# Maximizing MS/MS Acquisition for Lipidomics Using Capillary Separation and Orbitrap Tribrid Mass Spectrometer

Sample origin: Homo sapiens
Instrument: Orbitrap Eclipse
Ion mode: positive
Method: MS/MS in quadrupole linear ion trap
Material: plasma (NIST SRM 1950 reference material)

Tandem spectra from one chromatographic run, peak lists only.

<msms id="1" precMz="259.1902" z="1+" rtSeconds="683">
<mz>129.0220 111.0710 241.1381 101.0841 212.9271 56.9650 147.0230 199.0460 202.9541 94.9920 158.9440 189.0991 132.9610 185.0281</mz>
<rel>1.000 0.835 0.753 0.727 0.626 0.582 0.555 0.552 0.543 0.503 0.494 0.468 0.456 0.343</rel>
</msms>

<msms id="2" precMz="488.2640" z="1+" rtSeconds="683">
<mz>119.0291 74.0511 135.0640 415.3080 281.0770 123.1090 132.9931 68.9790 127.0350 85.0401 147.0401 470.2061 81.1001</mz>
<rel>1.000 0.904 0.235 0.054 0.052 0.041 0.034 0.031 0.028 0.027 0.025 0.022 0.021</rel>
</msms>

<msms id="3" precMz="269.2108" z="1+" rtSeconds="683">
<mz>98.9911 54.9390 56.9600 69.0390 83.0250 81.0210 97.0620 164.9840 109.0770 95.1000 121.0510 123.0881 71.0110 107.0430</mz>
<rel>1.000 0.318 0.166 0.123 0.106 0.099 0.092 0.081 0.068 0.068 0.066 0.064 0.061 0.052</rel>
</msms>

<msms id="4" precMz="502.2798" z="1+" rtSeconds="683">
<mz>88.1161 119.0270 135.0860 415.2040 73.9961 71.0070 133.1151</mz>
<rel>1.000 0.228 0.049 0.037 0.027 0.021 0.020</rel>
</msms>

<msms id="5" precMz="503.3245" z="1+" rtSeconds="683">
<mz>87.9821 467.3251 89.0660 121.0260 298.9620 119.0880 409.0821 148.9820 166.9371 133.0631 123.1010 120.1301 414.8810 440.2640</mz>
<rel>1.000 0.344 0.227 0.181 0.153 0.153 0.127 0.108 0.094 0.093 0.092 0.089 0.088 0.079</rel>
</msms>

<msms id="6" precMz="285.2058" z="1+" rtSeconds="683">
<mz>85.0960 99.0220 56.9810 160.0650 67.0120 95.0041 202.1200 144.1891 216.0200 269.0650 142.0190 123.0461 81.0240 143.0680</mz>
<rel>1.000 0.962 0.831 0.795 0.704 0.699 0.593 0.579 0.538 0.534 0.530 0.480 0.436 0.436</rel>
</msms>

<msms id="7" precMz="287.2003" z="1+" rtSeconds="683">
<mz>202.0600 287.1990 201.0680 99.0450 69.0170 135.0421 136.0550 111.0780 113.0751 269.1840 227.0990 259.1120 55.0060 97.0870</mz>
<rel>1.000 0.754 0.474 0.362 0.208 0.127 0.122 0.119 0.113 0.105 0.102 0.097 0.086 0.077</rel>
</msms>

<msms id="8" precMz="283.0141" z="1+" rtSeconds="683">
<mz>142.0491 88.0591 54.9711</mz>
<rel>1.000 0.397 0.101</rel>
</msms>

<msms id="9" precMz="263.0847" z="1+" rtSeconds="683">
<mz>221.0930 164.9260 163.9321 57.0060 83.1100 109.1020 120.9710 163.0490 68.9690 202.9921 147.0740 133.0510 95.0320 81.1050</mz>
<rel>1.000 0.807 0.465 0.260 0.236 0.232 0.216 0.210 0.197 0.188 0.170 0.169 0.167 0.164</rel>
</msms>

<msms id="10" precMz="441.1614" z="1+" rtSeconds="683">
<mz>98.9831 118.9970 102.0751 123.1600 216.1600 353.1040 100.0360 202.0750 184.1780 334.8890 335.2791 285.2360 392.2100 119.9501</mz>
<rel>1.000 0.951 0.729 0.646 0.605 0.560 0.540 0.519 0.487 0.463 0.410 0.384 0.322 0.310</rel>
</msms>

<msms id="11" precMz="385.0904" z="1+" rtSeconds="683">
<mz>226.0600 225.1110 245.0590 240.0390 299.9840 222.0360 99.0130 218.9491 239.0580 262.9790 148.9861 167.0700 296.0351 90.9450</mz>
<rel>1.000 0.998 0.704 0.662 0.515 0.418 0.362 0.327 0.322 0.277 0.276 0.253 0.235 0.207</rel>
</msms>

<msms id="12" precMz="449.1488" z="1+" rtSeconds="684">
<mz>393.1420 337.0601 133.0910 83.0800 134.0650 56.9951 118.9781</mz>
<rel>1.000 0.587 0.045 0.032 0.031 0.028 0.025</rel>
</msms>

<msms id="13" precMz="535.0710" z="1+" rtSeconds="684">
<mz>62.0031 518.0210 239.0330 221.0701 517.2131 334.7230 149.0020 202.1840 225.0370 226.9810 250.2120 223.1610 476.0611 461.1991</mz>
<rel>1.000 0.301 0.220 0.133 0.112 0.089 0.067 0.066 0.066 0.062 0.059 0.056 0.051 0.051</rel>
</msms>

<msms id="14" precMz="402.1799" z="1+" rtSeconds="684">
<mz>99.0360 225.0760 226.0121 240.0410 296.0390 239.0660 222.0220 100.0630 221.0960 300.0910 295.1620 148.9651 171.1120 314.1461</mz>
<rel>1.000 0.765 0.730 0.674 0.465 0.439 0.425 0.360 0.309 0.217 0.205 0.177 0.170 0.158</rel>
</msms>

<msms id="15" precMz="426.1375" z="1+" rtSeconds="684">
<mz>102.0550 228.9670 123.0510 302.2650 202.1850 270.9001 355.1700 170.9990 101.0810 83.0800 326.2780 271.2620 84.0930 69.0130</mz>
<rel>1.000 0.943 0.599 0.587 0.534 0.406 0.368 0.363 0.346 0.324 0.323 0.321 0.308 0.302</rel>
</msms>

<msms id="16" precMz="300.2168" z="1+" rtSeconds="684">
<mz>86.0981 282.1211 123.1140 57.0191 81.0470 193.1340 143.0750 58.0200 83.1021 85.0561 84.0010 216.2080 159.0431 71.0660</mz>
<rel>1.000 0.790 0.672 0.227 0.209 0.204 0.136 0.130 0.120 0.119 0.111 0.111 0.110 0.106</rel>
</msms>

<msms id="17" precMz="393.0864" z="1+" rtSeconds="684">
<mz>337.0040 83.0450 56.9390 151.0101 162.9420 174.9681 148.9830 158.9841</mz>
<rel>1.000 0.224 0.068 0.048 0.044 0.024 0.024 0.021</rel>
</msms>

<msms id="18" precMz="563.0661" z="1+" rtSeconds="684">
<mz>545.0681 143.9350 491.1090 535.2681 545.5580 102.0720 120.1490 439.9930 88.0110 240.9760 219.2730 517.1230 137.0260 149.0181</mz>
<rel>1.000 0.801 0.790 0.759 0.718 0.641 0.607 0.597 0.596 0.579 0.555 0.555 0.548 0.546</rel>
</msms>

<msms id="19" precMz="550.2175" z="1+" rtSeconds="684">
<mz>240.1120 239.1411 222.0421 372.0820 223.0180 241.0970 224.9670 166.9800 224.0260 535.1760 242.0760 226.0790 299.0870 298.0250</mz>
<rel>1.000 0.956 0.770 0.760 0.715 0.626 0.556 0.521 0.498 0.461 0.448 0.429 0.391 0.387</rel>
</msms>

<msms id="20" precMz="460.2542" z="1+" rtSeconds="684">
<mz>119.0751 135.0790 216.0800 225.9980 246.1040 225.0010 120.0990 149.0940 166.9960 300.0330 240.0630 239.0220 415.2580 281.1411</mz>
<rel>1.000 0.216 0.111 0.091 0.085 0.084 0.077 0.076 0.075 0.073 0.068 0.059 0.057 0.056</rel>
</msms>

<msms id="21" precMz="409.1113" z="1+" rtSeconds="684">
<mz>228.8851 271.0910 123.0720 245.0820 133.0530 349.3701 288.9520 202.1160 293.0991 56.9630 353.0800 345.0950 125.0270 391.4740</mz>
<rel>1.000 0.664 0.328 0.146 0.138 0.124 0.117 0.109 0.108 0.090 0.089 0.087 0.076 0.075</rel>
</msms>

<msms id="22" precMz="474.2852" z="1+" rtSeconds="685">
<mz>119.0581 59.9541 135.0550 133.0500 123.0940 216.1160 260.2771 281.1281 414.2090 415.1711 120.0431 99.0060 259.8430 102.0860</mz>
<rel>1.000 0.584 0.247 0.207 0.156 0.099 0.078 0.074 0.061 0.057 0.047 0.044 0.043 0.042</rel>
</msms>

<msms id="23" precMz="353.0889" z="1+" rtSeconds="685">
<mz>188.9980 165.0440 99.0110 335.1110 221.1011 123.1100 56.9790 133.0791 100.0170 95.0690 293.1421 121.0381 55.0061 209.2491</mz>
<rel>1.000 0.570 0.327 0.189 0.170 0.152 0.112 0.102 0.099 0.096 0.078 0.078 0.076 0.074</rel>
</msms>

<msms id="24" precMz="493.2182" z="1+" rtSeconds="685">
<mz>119.0410 80.0281 202.1591 123.1391 285.0840 334.8280 184.1340 135.0091 476.2361 120.1111 335.2520 133.0490 306.2310 406.8100</mz>
<rel>1.000 0.598 0.459 0.426 0.406 0.343 0.311 0.304 0.267 0.205 0.202 0.201 0.182 0.182</rel>
</msms>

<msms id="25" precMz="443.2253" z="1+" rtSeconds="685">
<mz>238.9931 221.0231 148.9940 167.0020 132.9690 298.9100 119.0440 123.1050 73.0550 299.2530 91.0490 285.0530 355.0340 281.3490</mz>
<rel>1.000 0.666 0.205 0.159 0.139 0.120 0.113 0.108 0.104 0.098 0.087 0.064 0.063 0.056</rel>
</msms>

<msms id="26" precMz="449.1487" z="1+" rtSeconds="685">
<mz>394.0960 338.0261 337.0340 393.0260 98.9260 133.0180 414.3070 119.0001 208.9920 210.9460 321.3531 202.0370 123.1590 82.9830</mz>
<rel>1.000 0.426 0.312 0.224 0.086 0.072 0.071 0.065 0.042 0.037 0.036 0.035 0.032 0.030</rel>
</msms>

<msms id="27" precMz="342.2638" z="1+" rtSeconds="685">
<mz>85.0431 342.2591 283.2030 91.0180 59.9900 73.0061 98.9850 56.9720 177.1331 177.9890 325.9750 86.0940 82.9830 324.0720</mz>
<rel>1.000 0.627 0.174 0.160 0.150 0.141 0.128 0.102 0.098 0.090 0.088 0.072 0.067 0.064</rel>
</msms>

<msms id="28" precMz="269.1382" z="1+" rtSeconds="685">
<mz>98.9941 100.0440 54.9670 56.9820 158.1190 56.0011 81.0000 175.1810 70.9190 69.0431 228.1760 109.0900 235.2001 83.0181</mz>
<rel>1.000 0.713 0.294 0.261 0.248 0.167 0.156 0.145 0.132 0.120 0.118 0.116 0.081 0.079</rel>
</msms>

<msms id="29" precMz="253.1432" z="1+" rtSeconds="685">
<mz>179.0000 197.1020 98.9301 141.0280 56.9721 95.0881 123.0611 81.0270 109.1400 151.0921 69.0740 235.1000 133.0080 97.0970</mz>
<rel>1.000 0.882 0.688 0.661 0.642 0.426 0.319 0.274 0.262 0.227 0.223 0.208 0.199 0.190</rel>
</msms>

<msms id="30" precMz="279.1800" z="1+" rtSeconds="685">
<mz>148.9740 57.0041 133.0681 219.0080 87.0041 68.9540 81.0690 60.9711 129.1071 58.9880 83.0760 121.1380</mz>
<rel>1.000 0.144 0.059 0.055 0.044 0.037 0.029 0.028 0.027 0.026 0.026 0.020</rel>
</msms>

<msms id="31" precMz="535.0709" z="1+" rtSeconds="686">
<mz>299.0731 415.0431 149.0470 166.9870 281.0551 344.9380 503.0710 359.1461 239.0980 122.0490 223.0511 284.8760 221.0390 358.8080</mz>
<rel>1.000 0.334 0.170 0.170 0.161 0.126 0.080 0.080 0.076 0.073 0.064 0.058 0.053 0.052</rel>
</msms>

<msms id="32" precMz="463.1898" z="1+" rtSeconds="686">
<mz>360.0070 430.0810 359.1130 73.0581 91.0240 329.1890 148.9960 342.1421 133.0891 341.0551 445.3060 223.0060 225.0060 445.9931</mz>
<rel>1.000 0.337 0.314 0.133 0.124 0.108 0.107 0.106 0.101 0.072 0.058 0.057 0.052 0.047</rel>
</msms>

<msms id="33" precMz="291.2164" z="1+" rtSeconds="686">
<mz>120.9290 197.0130 56.9530 123.1020 273.2090 105.0221 175.0121 81.0030 137.0680 97.0880 245.2230 217.0820 84.9670 164.9580</mz>
<rel>1.000 0.492 0.323 0.304 0.227 0.160 0.145 0.138 0.126 0.100 0.095 0.094 0.093 0.091</rel>
</msms>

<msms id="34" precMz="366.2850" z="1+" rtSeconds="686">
<mz>100.9521 84.9600 58.9650 187.0630 122.9920 202.1200 98.9900 67.0210 143.0510 163.0321 81.0851 88.0550 285.0831 156.9970</mz>
<rel>1.000 0.910 0.608 0.526 0.331 0.306 0.292 0.282 0.275 0.273 0.267 0.249 0.248 0.239</rel>
</msms>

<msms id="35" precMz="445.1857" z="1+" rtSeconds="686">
<mz>358.9350 203.1091 148.9491 204.1190 91.0671 72.9611 341.0161 166.9261 133.0700 185.0461 139.0750 223.0240 324.9870 224.9811</mz>
<rel>1.000 0.379 0.242 0.239 0.222 0.195 0.172 0.152 0.120 0.106 0.076 0.075 0.071 0.060</rel>
</msms>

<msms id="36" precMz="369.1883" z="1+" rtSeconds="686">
<mz>299.0610 149.0231 166.9830 327.0750 281.0230 224.9810 283.0280 91.0860 73.0200 85.0171 351.2480 227.0220 169.0920 123.1440</mz>
<rel>1.000 0.923 0.834 0.309 0.188 0.091 0.075 0.070 0.068 0.033 0.027 0.023 0.022 0.021</rel>
</msms>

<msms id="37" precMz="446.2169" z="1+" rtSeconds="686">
<mz>119.0660 99.0141 135.0341 360.0450 132.9931 147.1270 129.0831 69.0050 73.0100 148.9510 91.0551 358.9290 415.2540 202.9921</mz>
<rel>1.000 0.400 0.265 0.235 0.140 0.140 0.101 0.094 0.081 0.079 0.069 0.060 0.055 0.040</rel>
</msms>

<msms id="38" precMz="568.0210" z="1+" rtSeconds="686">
<mz>284.8760 202.1850 426.2151 527.0410 532.9400 486.3370 184.1250 527.5630 307.7841 550.1450 411.8801 441.0280 541.5960 354.1271</mz>
<rel>1.000 0.837 0.683 0.637 0.620 0.377 0.356 0.338 0.337 0.314 0.296 0.282 0.273 0.269</rel>
</msms>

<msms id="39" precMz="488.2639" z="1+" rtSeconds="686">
<mz>119.1301 74.0701 120.0830 134.9691 75.0181 135.9921 416.1700 123.0340 415.2721 281.1400 128.9990 133.0630 418.7840 471.0791</mz>
<rel>1.000 0.622 0.384 0.269 0.129 0.093 0.047 0.045 0.040 0.037 0.032 0.030 0.028 0.025</rel>
</msms>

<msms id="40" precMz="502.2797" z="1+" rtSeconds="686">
<mz>88.0650 119.0820 89.0540 467.3160 298.8350 120.0990 123.1040 136.0641 299.2131 135.0651 149.0701 120.9700 415.0510 69.9960</mz>
<rel>1.000 0.226 0.200 0.102 0.070 0.064 0.039 0.037 0.033 0.032 0.032 0.030 0.030 0.027</rel>
</msms>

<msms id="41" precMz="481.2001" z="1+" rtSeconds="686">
<mz>463.1880 481.2061 347.0090 329.1060 347.3920 229.0710 421.0220 438.9600 123.1320 239.1231 136.9920 421.9730 202.0950 321.0330</mz>
<rel>1.000 0.831 0.120 0.111 0.063 0.041 0.036 0.033 0.032 0.031 0.030 0.029 0.026 0.026</rel>
</msms>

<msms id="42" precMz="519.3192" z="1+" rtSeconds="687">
<mz>102.1030 299.0360 483.3460 123.1551 419.2820 344.9580 501.2361 118.9701 166.9881 103.1270 223.1500 184.1111 221.0400 213.0120</mz>
<rel>1.000 0.683 0.436 0.206 0.197 0.176 0.170 0.165 0.156 0.144 0.133 0.133 0.124 0.122</rel>
</msms>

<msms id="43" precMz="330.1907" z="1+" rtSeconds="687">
<mz>90.9660 123.1340 115.0321 99.0220 148.9171 85.0460 241.1250 81.1040 277.1831 223.0730 190.1150 295.3421 313.2470 100.1021</mz>
<rel>1.000 0.797 0.635 0.607 0.502 0.486 0.242 0.194 0.189 0.173 0.171 0.156 0.139 0.136</rel>
</msms>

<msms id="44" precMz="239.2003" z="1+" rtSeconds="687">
<mz>221.0141 91.0010 105.0930 95.1281 56.9480 89.0880 73.0120 109.0981 123.0410 193.0370 97.1070 163.1000 54.9280 69.0370</mz>
<rel>1.000 0.487 0.374 0.301 0.286 0.275 0.264 0.249 0.231 0.183 0.156 0.155 0.153 0.152</rel>
</msms>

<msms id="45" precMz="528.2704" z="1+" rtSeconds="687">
<mz>114.0360 119.0691 135.0000 133.0140 100.1110 86.8970 125.0070 123.0830</mz>
<rel>1.000 0.243 0.041 0.038 0.029 0.028 0.022 0.020</rel>
</msms>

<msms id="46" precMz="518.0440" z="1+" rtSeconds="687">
<mz>61.9220 102.1261 119.1370 103.1320 104.1340 120.0991 86.0590 225.0951 472.1141 238.9911 221.0401 446.3291 239.8900 203.0460</mz>
<rel>1.000 0.594 0.240 0.224 0.186 0.127 0.098 0.097 0.096 0.073 0.067 0.061 0.060 0.058</rel>
</msms>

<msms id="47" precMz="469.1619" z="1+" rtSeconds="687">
<mz>319.1260 133.0860 123.1021 312.7191 451.1710 284.8811 202.0040 184.2251 171.1901 216.0791 423.0280 341.4030 57.9151 452.2510</mz>
<rel>1.000 0.719 0.447 0.404 0.377 0.336 0.314 0.239 0.221 0.211 0.209 0.196 0.179 0.173</rel>
</msms>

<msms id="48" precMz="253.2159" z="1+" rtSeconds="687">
<mz>179.0120 197.1281 99.1080 140.9380 123.0600 109.1240 94.9601 81.0340 97.0510 235.0721 225.0811 137.1590 85.0570 195.0460</mz>
<rel>1.000 0.955 0.844 0.664 0.450 0.346 0.293 0.285 0.274 0.246 0.242 0.235 0.215 0.214</rel>
</msms>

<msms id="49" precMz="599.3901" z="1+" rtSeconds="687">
<mz>599.3901 184.1281 437.1590 298.3260 216.2120 499.1900 385.2170 133.0571 84.0321 437.5261 185.0941 81.0550 467.4600 385.6640</mz>
<rel>1.000 0.351 0.243 0.224 0.122 0.092 0.088 0.081 0.063 0.059 0.045 0.044 0.042 0.040</rel>
</msms>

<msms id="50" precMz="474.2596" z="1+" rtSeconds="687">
<mz>118.9430 60.0161 134.9920 474.2650 415.2540 216.1390 133.1010 281.1590 260.1880 123.0530 58.9400 202.0710 111.0221 159.0611</mz>
<rel>1.000 0.745 0.205 0.183 0.130 0.084 0.082 0.080 0.043 0.038 0.038 0.030 0.028 0.025</rel>
</msms>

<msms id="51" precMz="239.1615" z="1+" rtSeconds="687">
<mz>221.0710 90.9761 105.1350 57.0521 72.9850 89.0130 123.0740 95.0770 81.0731 137.1650 119.1030 133.1280 193.0821 68.9540</mz>
<rel>1.000 0.656 0.370 0.345 0.329 0.310 0.271 0.262 0.216 0.204 0.192 0.179 0.170 0.166</rel>
</msms>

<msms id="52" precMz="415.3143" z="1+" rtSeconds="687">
<mz>118.9900 135.1060 133.1250 118.1330 129.1320</mz>
<rel>1.000 0.359 0.213 0.081 0.036</rel>
</msms>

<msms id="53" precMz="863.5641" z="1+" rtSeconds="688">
<mz>437.1780 438.0331 438.3681 417.0760 95.0870 297.0871 521.3750 690.3360 757.5340 613.1010 664.5640 782.2080 464.2020 299.2530</mz>
<rel>1.000 0.719 0.381 0.065 0.047 0.038 0.035 0.034 0.033 0.031 0.030 0.030 0.029 0.028</rel>
</msms>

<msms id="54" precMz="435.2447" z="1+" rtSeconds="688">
<mz>119.0741 120.0950 136.0220 121.0390 135.0531 137.0710 99.0270 122.0691 122.9880 102.0830 418.2180 202.0220 283.9871 68.9840</mz>
<rel>1.000 0.797 0.312 0.278 0.272 0.083 0.065 0.055 0.051 0.051 0.049 0.049 0.043 0.041</rel>
</msms>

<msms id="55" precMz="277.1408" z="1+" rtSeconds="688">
<mz>235.2430 133.0890 221.0591 171.0271 57.0160 156.9700 179.1180 81.0990 203.0850 165.1481 109.0930 175.1140 148.8901 161.0071</mz>
<rel>1.000 0.744 0.561 0.475 0.437 0.335 0.229 0.229 0.215 0.211 0.176 0.169 0.163 0.163</rel>
</msms>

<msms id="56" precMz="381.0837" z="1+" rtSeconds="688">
<mz>217.0450 164.9960 123.0820 363.1451 362.8190 189.0060 233.1440 136.1020 231.0511 121.0571 320.9501 232.8060 221.0730 299.1940</mz>
<rel>1.000 0.557 0.162 0.147 0.114 0.092 0.079 0.072 0.069 0.060 0.060 0.059 0.056 0.054</rel>
</msms>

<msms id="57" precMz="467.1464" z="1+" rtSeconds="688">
<mz>394.1281 393.0170 450.1280 337.0580 337.9370 411.0620 123.0710 133.0700 414.3321 182.1290 385.1050 243.1930 121.0431 407.2640</mz>
<rel>1.000 0.245 0.130 0.085 0.068 0.055 0.046 0.031 0.028 0.027 0.024 0.023 0.022 0.021</rel>
</msms>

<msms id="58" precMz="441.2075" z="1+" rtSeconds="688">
<mz>119.0451 120.0691 99.1171 335.2731 123.1301 102.1200 216.0670 184.2361 285.1420 81.0471 392.1611 99.9340 284.2191 425.2321</mz>
<rel>1.000 0.610 0.231 0.198 0.184 0.149 0.139 0.120 0.098 0.092 0.086 0.082 0.070 0.067</rel>
</msms>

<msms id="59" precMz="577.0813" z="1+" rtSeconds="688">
<mz>104.0130 202.1550 119.0131 102.1130 392.0370 239.0590 476.8310 149.0390 132.9500 559.9980 335.0011 542.1670 376.2971 355.1960</mz>
<rel>1.000 0.330 0.308 0.233 0.186 0.184 0.172 0.169 0.148 0.145 0.137 0.129 0.122 0.120</rel>
</msms>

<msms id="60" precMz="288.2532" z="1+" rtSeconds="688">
<mz>158.9340 215.0771 116.1080 56.9981 203.0800 271.1521 102.0490 85.0351 73.9771 270.1311 86.0610 81.0720 202.0880 196.9891</mz>
<rel>1.000 0.892 0.603 0.285 0.161 0.148 0.139 0.112 0.107 0.102 0.100 0.098 0.098 0.078</rel>
</msms>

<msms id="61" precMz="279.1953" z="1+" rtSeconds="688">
<mz>149.0020 57.0081 133.0480 219.0680 68.9871 81.0250 83.0940 129.0890 58.9510 86.9930</mz>
<rel>1.000 0.134 0.063 0.048 0.046 0.037 0.037 0.033 0.028 0.027</rel>
</msms>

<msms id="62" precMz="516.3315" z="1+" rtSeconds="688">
<mz>119.0230 62.0121 104.0451 86.0400 120.0110 123.0861 472.1210 85.0890 403.3021 285.0530 224.9480 490.0891 133.0580 240.0510</mz>
<rel>1.000 0.893 0.839 0.522 0.366 0.311 0.229 0.194 0.193 0.192 0.179 0.175 0.146 0.138</rel>
</msms>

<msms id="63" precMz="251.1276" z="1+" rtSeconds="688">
<mz>58.9691 98.9700 148.9921 56.9131 233.1120 95.0570 120.0511 177.0390 116.9931 163.0171 121.1270 123.0841 193.0771 104.9481</mz>
<rel>1.000 0.266 0.240 0.141 0.139 0.135 0.092 0.061 0.058 0.054 0.053 0.052 0.049 0.046</rel>
</msms>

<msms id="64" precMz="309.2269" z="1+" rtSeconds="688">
<mz>239.0410 221.0331 225.0101 73.0710 90.9940 57.0020 85.1020 227.0030 123.1041 69.0600 238.2450 132.9961 293.0380 283.0990</mz>
<rel>1.000 0.858 0.348 0.264 0.173 0.092 0.063 0.056 0.055 0.054 0.051 0.049 0.048 0.048</rel>
</msms>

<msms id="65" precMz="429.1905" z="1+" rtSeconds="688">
<mz>133.0660 133.9970 216.0941 119.0551 360.0630 120.0751 123.0311 72.9221 81.0151 159.0670 90.9890 359.0360 341.9860 98.9670</mz>
<rel>1.000 0.525 0.394 0.307 0.162 0.143 0.108 0.054 0.053 0.044 0.044 0.042 0.039 0.037</rel>
</msms>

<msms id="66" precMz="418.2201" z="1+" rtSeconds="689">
<mz>119.0851 120.1230 121.0891 122.1001 136.0791 134.9960</mz>
<rel>1.000 0.954 0.271 0.040 0.022 0.020</rel>
</msms>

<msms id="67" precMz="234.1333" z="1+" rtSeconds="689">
<mz>173.0710 217.1170 155.0170 110.9390 129.1480 54.9350 89.0361 100.9951 56.9620 99.0311 92.9100 85.0010 70.9470 121.9701</mz>
<rel>1.000 0.994 0.835 0.593 0.179 0.124 0.123 0.115 0.102 0.094 0.077 0.070 0.070 0.069</rel>
</msms>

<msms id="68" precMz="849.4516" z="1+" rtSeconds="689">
<mz>119.0921 120.0591 417.2350 135.0391 416.2440 418.2631 135.9910 283.7280 437.1040 282.1490 299.0530 339.0580 676.3930 415.1261</mz>
<rel>1.000 0.577 0.280 0.262 0.260 0.182 0.150 0.116 0.113 0.111 0.078 0.078 0.076 0.074</rel>
</msms>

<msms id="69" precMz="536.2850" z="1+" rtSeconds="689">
<mz>298.9780 122.1190 415.0800 149.0000 280.9920 167.0121 344.9311 358.8810 503.1220 239.0510 223.0851 221.0090 184.0901 359.2720</mz>
<rel>1.000 0.395 0.342 0.224 0.179 0.161 0.143 0.104 0.086 0.083 0.074 0.069 0.052 0.047</rel>
</msms>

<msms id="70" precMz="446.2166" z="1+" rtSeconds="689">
<mz>133.1051 119.1510 148.9500 120.1040 361.0640 135.0650 166.9960 129.0350 71.0820 85.0630 99.0380 279.0760 56.9470 91.0630</mz>
<rel>1.000 0.239 0.226 0.104 0.093 0.069 0.044 0.041 0.039 0.038 0.036 0.036 0.033 0.031</rel>
</msms>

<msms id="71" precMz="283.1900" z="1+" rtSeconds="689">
<mz>142.0231 54.9311 119.1171</mz>
<rel>1.000 0.105 0.030</rel>
</msms>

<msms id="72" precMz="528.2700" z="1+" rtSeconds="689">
<mz>114.0760 115.1391 119.0400 120.0630 469.0740 122.9881 102.0070 437.0920 511.2340 285.0960 135.0400 113.0680 282.3531 483.7270</mz>
<rel>1.000 0.248 0.164 0.089 0.085 0.083 0.064 0.062 0.060 0.044 0.042 0.038 0.036 0.034</rel>
</msms>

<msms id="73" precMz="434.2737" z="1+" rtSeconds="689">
<mz>119.0881 120.0960 136.1470 135.0990 121.1180 137.1310 418.2490 138.0990 69.0080 283.2230 129.0440 121.9871 107.0860 123.0640</mz>
<rel>1.000 0.886 0.306 0.280 0.235 0.115 0.071 0.063 0.060 0.044 0.043 0.042 0.042 0.039</rel>
</msms>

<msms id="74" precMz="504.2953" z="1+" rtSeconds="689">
<mz>90.0640 119.0630 89.0890 120.0461 135.0130 72.0051 86.1160 136.0510 123.0220 121.0470 299.9310 468.2791 167.1320 415.9790</mz>
<rel>1.000 0.594 0.350 0.170 0.116 0.105 0.076 0.067 0.067 0.056 0.051 0.049 0.047 0.046</rel>
</msms>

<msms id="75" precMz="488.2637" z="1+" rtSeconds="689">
<mz>119.0001 73.9771 120.0270 135.0280 76.0460 99.0261 75.0830 133.0320 123.1050 136.1010 121.1300 102.0870 416.1370 279.0621</mz>
<rel>1.000 0.348 0.319 0.183 0.120 0.103 0.091 0.082 0.063 0.063 0.052 0.051 0.042 0.042</rel>
</msms>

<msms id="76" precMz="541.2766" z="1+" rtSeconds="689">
<mz>127.0990 184.1310 523.1640 119.0690 365.2480 201.9960 374.1011 341.3191 253.1401 102.0970 347.2440 295.0491 499.2061 375.7080</mz>
<rel>1.000 0.136 0.115 0.089 0.066 0.063 0.061 0.059 0.058 0.051 0.049 0.048 0.046 0.043</rel>
</msms>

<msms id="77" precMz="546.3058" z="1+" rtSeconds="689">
<mz>119.0930 132.0951 546.3070 90.0070 114.0691 135.1400 202.0811 86.0950 281.0860 123.1220 102.1330 468.4581 184.1600 528.2340</mz>
<rel>1.000 0.875 0.468 0.176 0.140 0.110 0.097 0.092 0.071 0.071 0.062 0.060 0.060 0.059</rel>
</msms>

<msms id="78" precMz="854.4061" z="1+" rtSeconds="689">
<mz>438.2570 439.2071 440.1840 437.2661 119.1150 133.0521 426.9190 383.3700 377.1170 151.1110 120.1290 539.2720 485.0680 574.1080</mz>
<rel>1.000 0.907 0.617 0.454 0.191 0.069 0.044 0.044 0.035 0.033 0.033 0.032 0.028 0.025</rel>
</msms>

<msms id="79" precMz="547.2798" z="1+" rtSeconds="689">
<mz>133.0030 134.0500 119.0851 116.1560 285.1721 530.1600 74.0221 124.1641 69.0901 512.4241 257.1880 268.1071 111.0680 490.5641</mz>
<rel>1.000 0.518 0.279 0.102 0.043 0.038 0.034 0.030 0.029 0.029 0.028 0.027 0.026 0.023</rel>
</msms>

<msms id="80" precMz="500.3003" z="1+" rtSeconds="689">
<mz>86.1121 58.9930 119.1390 117.1230 135.0300 447.3730 464.1490 74.1030 471.9030 184.9600 454.2670 453.1340 423.0710 211.1731</mz>
<rel>1.000 0.128 0.118 0.107 0.059 0.053 0.047 0.047 0.038 0.036 0.032 0.032 0.031 0.029</rel>
</msms>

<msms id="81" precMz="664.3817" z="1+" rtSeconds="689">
<mz>437.1270 438.0941 518.2330 438.7190 335.9611 437.5100 119.0831 585.2111 541.1810 605.0080 329.3931 383.2430 647.4581 370.4480</mz>
<rel>1.000 0.775 0.082 0.067 0.061 0.061 0.060 0.057 0.054 0.053 0.051 0.048 0.047 0.046</rel>
</msms>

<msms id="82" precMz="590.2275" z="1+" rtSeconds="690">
<mz>142.1440 143.0860 87.9820 177.0790 123.1650 220.9920 119.1480 239.1620 133.0340 547.2971 184.0180 573.4800 401.2140 225.0620</mz>
<rel>1.000 0.308 0.187 0.156 0.135 0.092 0.091 0.088 0.070 0.064 0.057 0.056 0.056 0.055</rel>
</msms>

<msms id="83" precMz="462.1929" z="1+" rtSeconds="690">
<mz>358.9760 429.0870 340.9820 73.0120 90.9941 119.0770 148.9800 167.0340 223.0370 120.1170 133.0151 445.0650 135.0530 342.9850</mz>
<rel>1.000 0.334 0.178 0.150 0.131 0.124 0.111 0.090 0.055 0.053 0.052 0.046 0.043 0.042</rel>
</msms>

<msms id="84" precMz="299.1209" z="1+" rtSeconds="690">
<mz>281.0431 132.9920 165.0100 135.0950 56.9300 117.0080 195.1380 69.0041 162.9850 134.1390 80.9940 83.1070 283.1720 110.9520</mz>
<rel>1.000 0.235 0.222 0.182 0.137 0.125 0.122 0.116 0.101 0.098 0.095 0.094 0.072 0.070</rel>
</msms>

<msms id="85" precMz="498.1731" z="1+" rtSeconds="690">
<mz>452.2550 451.1220 423.1560 422.1201 84.0840 102.0451 184.0600 202.1110 334.8310 480.1671 119.0340 216.0361 435.6690 285.1360</mz>
<rel>1.000 0.255 0.162 0.074 0.066 0.065 0.057 0.037 0.036 0.031 0.030 0.028 0.024 0.022</rel>
</msms>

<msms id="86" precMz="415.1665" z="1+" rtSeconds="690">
<mz>135.1270 133.0950 129.1420 147.0710 151.0141 71.0910</mz>
<rel>1.000 0.562 0.087 0.044 0.034 0.028</rel>
</msms>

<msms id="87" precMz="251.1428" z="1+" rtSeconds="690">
<mz>58.9471 148.9630 99.0340 57.0541 95.0491 152.9760 120.0500 232.9211 233.2590 123.0590 163.0740 205.1540 119.1000 191.0810</mz>
<rel>1.000 0.355 0.278 0.139 0.122 0.087 0.071 0.065 0.060 0.054 0.049 0.047 0.046 0.043</rel>
</msms>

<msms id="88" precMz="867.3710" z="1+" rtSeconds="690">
<mz>455.1090 454.2550 453.2940 437.1841 455.5301 439.2390 437.9870 438.3140 629.3180 272.9200 123.0590 436.7950 805.4821 202.1070</mz>
<rel>1.000 0.949 0.860 0.488 0.402 0.388 0.214 0.206 0.119 0.096 0.093 0.077 0.077 0.070</rel>
</msms>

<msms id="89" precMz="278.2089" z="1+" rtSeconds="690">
<mz>59.9660 236.1240 134.0371 133.0641 222.0400 57.0670 58.0711 171.0120 157.8350 98.8950 202.0950 104.9210 165.0511 108.0861</mz>
<rel>1.000 0.744 0.473 0.408 0.394 0.316 0.264 0.218 0.192 0.189 0.176 0.166 0.166 0.163</rel>
</msms>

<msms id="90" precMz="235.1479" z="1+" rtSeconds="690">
<mz>57.0151 179.0941 220.0661 217.1611 122.9910 95.0570 101.0221 109.0610 133.0500 193.1071 175.0680 189.2040 135.0310 147.1310</mz>
<rel>1.000 0.919 0.166 0.080 0.078 0.064 0.059 0.057 0.054 0.051 0.048 0.043 0.043 0.039</rel>
</msms>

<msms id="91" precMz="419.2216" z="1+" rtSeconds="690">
<mz>148.9050 120.0670 119.1571 85.0890 121.0360 56.9660 122.0530 136.9841 359.1860 86.0080 136.0951 123.0830 166.8980 133.1640</mz>
<rel>1.000 0.704 0.660 0.489 0.350 0.314 0.056 0.028 0.025 0.025 0.025 0.024 0.023 0.021</rel>
</msms>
